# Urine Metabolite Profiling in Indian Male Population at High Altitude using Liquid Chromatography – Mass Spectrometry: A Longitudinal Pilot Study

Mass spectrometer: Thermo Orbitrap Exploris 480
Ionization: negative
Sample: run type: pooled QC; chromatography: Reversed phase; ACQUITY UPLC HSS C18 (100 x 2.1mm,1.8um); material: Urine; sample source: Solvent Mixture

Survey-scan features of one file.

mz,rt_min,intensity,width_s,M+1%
621.148,5.76,1.9e6,7,-
147.032,5.76,1.8e6,4,-
293.113,5.76,1.8e6,6,-
211.060,5.76,1.8e6,11,-
369.081,5.77,1.3e7,9,17
367.102,5.77,9.1e6,6,18
334.092,5.77,8.3e6,4,17
343.138,5.77,7.4e6,19,-
164.071,5.77,4.0e6,5,-
338.087,5.77,3.0e6,6,-
318.064,5.77,2.7e6,6,-
289.165,5.77,2.3e6,6,-
203.007,5.77,2.2e6,11,-
558.163,5.77,2.0e6,9,-
418.152,5.77,2.0e6,5,-
635.163,5.77,1.7e6,6,-
227.996,5.79,1.4e7,7,11
548.215,5.79,1.4e7,4,34
193.035,5.79,1.1e7,5,-
213.076,5.79,6.5e6,8,-
246.097,5.79,5.1e6,4,-
316.139,5.79,2.7e6,4,-
353.086,5.79,2.5e6,5,-
216.123,5.79,2.0e6,4,-
301.139,5.79,1.9e6,5,-
278.106,5.81,1.3e7,4,-
603.275,5.81,1.1e7,5,-
613.223,5.81,5.4e6,4,-
306.101,5.81,4.5e6,14,-
572.142,5.81,4.5e6,6,-
262.074,5.81,4.0e6,5,-
325.092,5.81,3.9e6,5,-
331.139,5.81,3.5e6,15,-
729.223,5.81,3.2e6,4,-
228.087,5.81,2.7e6,5,-
415.159,5.81,2.7e6,16,-
229.107,5.81,2.2e6,28,-
501.189,5.81,2.2e6,5,-
169.086,5.81,2.0e6,8,-
329.159,5.81,1.9e6,17,-
584.142,5.81,1.9e6,7,-
326.087,5.81,1.9e6,4,-
248.095,5.81,1.8e6,6,-
575.142,5.83,7.8e6,6,22
385.113,5.83,6.5e6,4,-
332.116,5.83,6.5e6,9,-
391.033,5.83,4.8e6,8,22
615.275,5.83,4.4e6,4,-
731.275,5.83,4.2e6,4,-
719.275,5.83,3.8e6,5,-
225.124,5.83,2.4e6,4,-
475.144,5.83,2.3e6,5,-
763.301,5.83,2.1e6,6,45
202.996,5.83,1.7e6,7,-
761.285,5.83,1.7e6,9,-
275.058,5.84,1.1e7,9,14
261.043,5.84,8.0e6,7,-
369.118,5.84,7.8e6,5,-
230.996,5.84,5.8e6,8,-
405.211,5.84,4.5e6,6,15
303.107,5.84,3.0e6,5,-
302.106,5.84,1.8e6,4,-
330.137,5.84,1.7e6,7,-
299.076,5.86,6.9e6,5,-
461.201,5.86,5.4e6,5,-
229.017,5.86,5.1e6,6,-
548.234,5.86,3.5e6,4,-
254.996,5.86,2.4e6,9,-
231.032,5.86,2.4e6,7,-
385.149,5.86,2.0e6,16,-
301.997,5.86,1.9e6,6,-
325.140,5.86,1.9e6,5,-
285.133,5.88,9.0e6,6,18
417.175,5.88,8.9e6,5,19
419.154,5.88,5.3e6,13,22
387.165,5.88,5.0e6,5,-
237.089,5.88,4.5e6,5,-
311.160,5.88,4.5e6,4,-
299.113,5.88,3.7e6,5,-
113.061,5.88,3.5e6,5,-
162.022,5.88,3.4e6,9,-
346.095,5.88,3.1e6,4,-
357.154,5.88,2.2e6,7,-
244.118,5.88,2.2e6,4,-
155.107,5.88,2.0e6,7,-
393.139,5.88,2.0e6,12,-
347.133,5.89,1.4e7,6,16
327.107,5.89,1.1e7,5,-
279.098,5.89,9.1e6,5,17
199.804,5.89,9.0e6,28,-
471.185,5.89,6.0e6,5,-
139.112,5.89,3.9e6,4,-
183.102,5.89,3.4e6,5,-
245.102,5.89,3.1e6,5,-
446.220,5.89,3.1e6,4,-
303.144,5.89,3.0e6,6,-
430.189,5.89,3.0e6,6,-
164.071,5.89,2.6e6,5,-
157.123,5.89,2.5e6,4,-
359.097,5.89,2.5e6,5,-
273.133,5.89,2.3e6,11,-
389.144,5.89,2.2e6,32,-
242.102,5.89,2.2e6,5,-
208.061,5.91,1.5e7,5,-
257.012,5.91,8.8e6,6,11
236.092,5.91,8.5e6,5,16
172.097,5.91,8.1e6,5,-
397.112,5.91,8.1e6,4,17
215.128,5.91,4.8e6,5,-
451.100,5.91,3.4e6,5,-
320.116,5.91,3.4e6,4,-
263.059,5.91,2.3e6,4,-
230.139,5.91,2.3e6,4,-
128.035,5.93,7.7e6,18,-
245.138,5.93,7.6e6,7,16
230.103,5.93,7.4e6,5,-
212.092,5.93,6.1e6,5,-
170.082,5.93,4.7e6,3,-
391.160,5.93,4.1e6,11,22
195.102,5.93,4.1e6,5,-
614.208,5.93,4.0e6,5,-
444.205,5.93,3.5e6,4,-
339.107,5.93,2.2e6,6,-
243.087,5.93,1.9e6,7,-
387.092,5.93,1.8e6,7,-
436.218,5.94,1.4e7,4,18
383.043,5.94,1.0e7,5,19
355.066,5.94,7.6e6,5,-
295.129,5.94,5.2e6,4,-
146.045,5.94,4.3e6,5,-
335.170,5.94,4.3e6,4,-
427.159,5.94,4.0e6,16,-
157.086,5.94,2.9e6,7,-
696.249,5.94,2.3e6,9,-
431.165,5.94,2.0e6,6,-
593.106,5.96,7.5e6,4,25
275.022,5.96,7.3e6,6,16
333.118,5.96,5.2e6,14,20
393.175,5.96,4.6e6,7,19
321.108,5.96,4.4e6,5,-
263.095,5.96,3.7e6,9,-
197.081,5.96,3.7e6,8,-
386.063,5.96,3.3e6,5,-
701.181,5.96,2.8e6,3,-
526.191,5.96,2.4e6,4,-
319.139,5.96,2.4e6,13,-
358.121,5.96,2.4e6,12,26
754.254,5.96,2.3e6,5,-
383.097,5.96,2.3e6,5,-
175.097,5.96,2.1e6,9,-
646.179,5.96,1.9e6,4,-
349.149,5.97,9.2e6,6,18
243.032,5.97,7.5e6,8,13
243.123,5.97,7.1e6,9,16
275.113,5.97,5.4e6,5,-
429.081,5.97,4.6e6,4,-
246.991,5.97,4.6e6,10,-
438.085,5.97,3.6e6,4,-
224.092,5.97,2.6e6,5,-
386.126,5.97,2.4e6,4,-
376.142,5.97,2.2e6,6,-
209.081,5.97,2.0e6,6,-
155.071,5.97,2.0e6,4,-
313.176,5.97,1.8e6,5,-
640.132,5.97,1.8e6,6,-
402.121,5.97,1.8e6,6,-
372.184,5.99,7.3e6,5,38
369.081,5.99,4.8e6,6,-
469.079,5.99,2.8e6,6,-
120.012,5.99,2.3e6,4,-
177.055,5.99,2.1e6,8,-
277.118,5.99,2.0e6,4,-
305.105,6.01,1.3e7,5,14
175.024,6.01,1.1e7,4,8
213.076,6.01,9.8e6,6,15
429.175,6.01,9.2e6,13,19
179.054,6.01,7.7e6,57,9
307.139,6.01,7.0e6,5,-
687.165,6.01,5.4e6,5,26
293.015,6.01,4.3e6,5,-
453.139,6.01,3.5e6,5,-
421.170,6.01,3.4e6,13,-
261.133,6.01,3.0e6,7,-
429.139,6.01,2.7e6,5,-
740.239,6.01,2.6e6,4,-
780.269,6.01,2.3e6,5,-
412.106,6.01,2.3e6,5,-
727.243,6.01,2.3e6,5,-
388.142,6.01,2.0e6,6,-
240.123,6.01,1.9e6,4,-
189.076,6.02,1.2e7,5,-
252.087,6.02,1.1e7,5,15
531.124,6.02,1.0e7,3,25
682.233,6.02,8.1e6,4,-
311.076,6.02,7.2e6,5,-
403.196,6.02,6.7e6,14,23
648.155,6.02,6.4e6,4,-
298.074,6.02,5.2e6,4,-
208.097,6.02,5.1e6,5,-
455.154,6.02,3.3e6,7,-
710.192,6.02,2.6e6,4,-
228.980,6.02,2.5e6,5,-
696.212,6.02,2.2e6,4,-
131.035,6.02,2.2e6,12,-
311.113,6.02,2.0e6,5,-
487.217,6.02,2.0e6,6,-
247.081,6.02,1.8e6,4,-
183.066,6.04,1.0e7,4,-
540.207,6.04,9.3e6,4,-
172.097,6.04,8.6e6,5,-
355.102,6.04,8.1e6,5,12
257.048,6.04,7.7e6,5,-
405.175,6.04,7.2e6,18,21
229.017,6.04,6.9e6,5,-
459.185,6.04,5.6e6,16,24
333.154,6.04,4.4e6,20,19
319.048,6.04,3.9e6,5,-
254.102,6.04,3.4e6,6,-
373.149,6.04,2.9e6,25,23
381.131,6.04,2.8e6,5,-
457.170,6.04,2.7e6,9,-
366.158,6.04,1.8e6,4,-
179.034,6.04,1.7e6,10,-
202.054,6.06,9.5e6,5,-
107.050,6.06,8.7e6,4,-
327.155,6.06,8.4e6,5,-
327.071,6.06,4.1e6,4,-
329.087,6.06,4.0e6,4,-
203.128,6.06,3.9e6,7,-
413.107,6.06,3.6e6,6,-
188.005,6.06,3.2e6,3,-
356.883,6.06,2.2e6,4,-
443.154,6.06,2.0e6,19,-
306.101,6.06,1.8e6,10,-
205.107,6.06,1.8e6,6,-
247.118,6.08,6.7e6,4,-
533.168,6.08,5.2e6,5,-
125.061,6.08,3.2e6,4,-
255.086,6.08,3.1e6,7,-
378.166,6.08,2.8e6,5,-
218.996,6.08,2.7e6,9,-
356.043,6.08,1.7e6,6,-
566.180,6.09,3.6e6,5,-
557.132,6.09,2.7e6,4,-
645.184,6.09,2.7e6,9,-
201.801,6.09,2.6e6,7,-
187.000,6.11,1.6e7,10,-
187.011,6.11,1.3e7,16,-
549.126,6.11,1.0e7,6,39
349.149,6.11,8.9e6,5,-
420.078,6.11,7.9e6,11,-
186.998,6.11,5.4e6,17,-
537.163,6.11,4.5e6,5,32
371.133,6.11,2.4e6,6,-
367.011,6.11,2.1e6,6,-
329.105,6.11,1.8e6,9,-
199.804,6.13,1.4e7,8,-
397.002,6.13,1.3e7,9,18
202.108,6.13,1.1e7,9,-
631.205,6.13,1.0e7,5,-
587.178,6.13,7.4e6,6,-
802.127,6.13,6.1e6,8,31
617.189,6.13,5.9e6,13,18
589.158,6.13,4.2e6,13,-
243.134,6.13,3.9e6,6,-
521.132,6.13,3.4e6,5,-
339.071,6.13,3.4e6,6,-
559.147,6.13,2.1e6,6,-
569.133,6.13,2.0e6,8,-
580.060,6.13,2.0e6,6,-
275.149,6.13,1.9e6,5,-
830.158,6.13,1.8e6,5,-
217.107,6.14,6.8e6,4,-
702.224,6.14,6.6e6,4,41
217.976,6.14,4.9e6,7,-
653.210,6.14,3.2e6,5,-
527.084,6.14,2.4e6,5,-
162.839,6.14,2.1e6,8,-
617.225,6.14,2.0e6,6,-
160.841,6.14,1.9e6,10,-
547.183,6.14,1.9e6,14,-
649.215,6.14,1.9e6,11,-
381.121,6.14,1.9e6,8,-
557.095,6.14,1.7e6,8,-
375.020,6.16,1.2e7,10,20
593.189,6.16,1.1e7,6,32
165.055,6.16,8.1e6,6,-
559.111,6.16,7.0e6,10,41
589.194,6.16,6.0e6,8,24
725.210,6.16,4.8e6,6,-
657.183,6.16,2.8e6,4,-
607.168,6.16,2.0e6,12,-
405.175,6.17,9.7e6,6,-
187.013,6.17,7.8e6,9,-
564.116,6.17,7.5e6,4,25
471.095,6.17,7.1e6,5,-
376.102,6.17,7.0e6,5,-
266.963,6.17,6.9e6,9,-
551.142,6.17,6.7e6,7,-
706.218,6.17,5.2e6,4,-
535.147,6.17,4.4e6,7,-
567.171,6.17,3.6e6,5,-
537.196,6.17,2.9e6,5,-
603.173,6.17,2.4e6,11,-
108.053,6.17,2.4e6,11,-
562.130,6.17,2.2e6,14,-
421.081,6.17,2.0e6,8,-
186.940,6.17,1.8e6,6,-
518.204,6.17,1.8e6,5,-
603.137,6.17,1.8e6,19,-
637.215,6.17,1.7e6,9,-
357.118,6.19,1.5e7,7,22
341.123,6.19,6.5e6,5,-
545.131,6.19,5.9e6,9,-
455.154,6.19,5.9e6,7,-
635.199,6.19,5.8e6,8,26
295.129,6.19,4.9e6,4,-
157.086,6.19,4.6e6,5,-
615.173,6.19,3.9e6,10,-
723.194,6.19,2.2e6,5,-
663.230,6.19,2.1e6,9,-
312.144,6.19,2.0e6,4,-
188.006,6.21,1.1e7,7,-
643.168,6.21,7.0e6,5,41
392.046,6.21,6.9e6,10,38
618.203,6.21,5.3e6,9,-
619.205,6.21,3.8e6,8,29
633.184,6.21,3.0e6,14,-
529.136,6.21,2.7e6,6,-
370.095,6.22,1.2e7,6,-
591.173,6.22,1.1e7,6,24
587.142,6.22,3.9e6,9,-
485.201,6.22,3.5e6,5,-
743.141,6.22,3.5e6,5,-
215.128,6.22,3.2e6,5,-
673.215,6.22,3.2e6,6,-
242.996,6.22,2.9e6,4,-
418.153,6.22,2.2e6,5,-
230.996,6.24,1.1e7,6,-
113.024,6.24,7.3e6,9,-
172.097,6.24,7.1e6,5,-
708.212,6.24,5.6e6,5,-
589.111,6.24,4.9e6,5,-
754.254,6.24,3.9e6,5,-
723.163,6.24,3.3e6,4,-
174.055,6.24,3.1e6,4,-
710.263,6.24,2.5e6,4,-
560.082,6.24,2.3e6,5,-
448.054,6.24,2.1e6,4,-
692.217,6.24,2.0e6,4,-
111.081,6.26,8.6e6,6,-
632.208,6.26,8.4e6,6,-
796.301,6.26,6.8e6,4,41
259.027,6.26,4.7e6,5,-
712.244,6.26,3.5e6,4,-
618.228,6.26,2.4e6,4,-
334.132,6.26,2.3e6,6,-
780.269,6.26,2.3e6,5,-
684.212,6.26,2.2e6,4,-
698.264,6.26,2.0e6,4,-
250.108,6.26,1.8e6,5,-
633.220,6.27,1.6e7,7,32
245.012,6.27,1.0e7,7,-
283.154,6.27,8.5e6,4,-
561.126,6.27,8.0e6,16,-
571.147,6.27,6.7e6,6,-
364.132,6.27,4.2e6,8,-
256.131,6.27,2.3e6,4,-
552.146,6.27,1.9e6,7,-
203.092,6.27,1.8e6,5,-
615.311,6.27,1.7e6,4,-
407.154,6.27,1.7e6,8,-
631.168,6.29,1.3e7,5,33
635.236,6.29,8.0e6,5,34
430.116,6.29,7.1e6,4,-
615.275,6.29,4.8e6,4,-
358.197,6.29,4.8e6,4,-
453.139,6.29,3.2e6,4,-
293.015,6.29,2.3e6,5,-
750.259,6.29,2.2e6,6,-
617.291,6.29,2.1e6,4,-
258.991,6.29,1.9e6,5,-
347.133,6.31,1.5e7,5,21
197.807,6.31,1.4e7,5,-
399.165,6.31,1.0e7,5,-
195.810,6.31,9.5e6,5,-
217.017,6.31,9.4e6,7,-
587.178,6.31,5.9e6,4,-
273.006,6.31,3.2e6,5,-
601.157,6.31,3.0e6,5,-
232.028,6.31,2.9e6,5,-
171.102,6.31,2.3e6,17,-
435.059,6.31,1.9e6,4,-
215.092,6.32,1.2e7,5,-
483.185,6.32,5.0e6,4,-
417.139,6.32,4.6e6,5,-
627.173,6.32,3.7e6,4,-
370.059,6.32,2.7e6,4,-
617.152,6.32,2.4e6,9,-
244.126,6.32,2.3e6,5,-
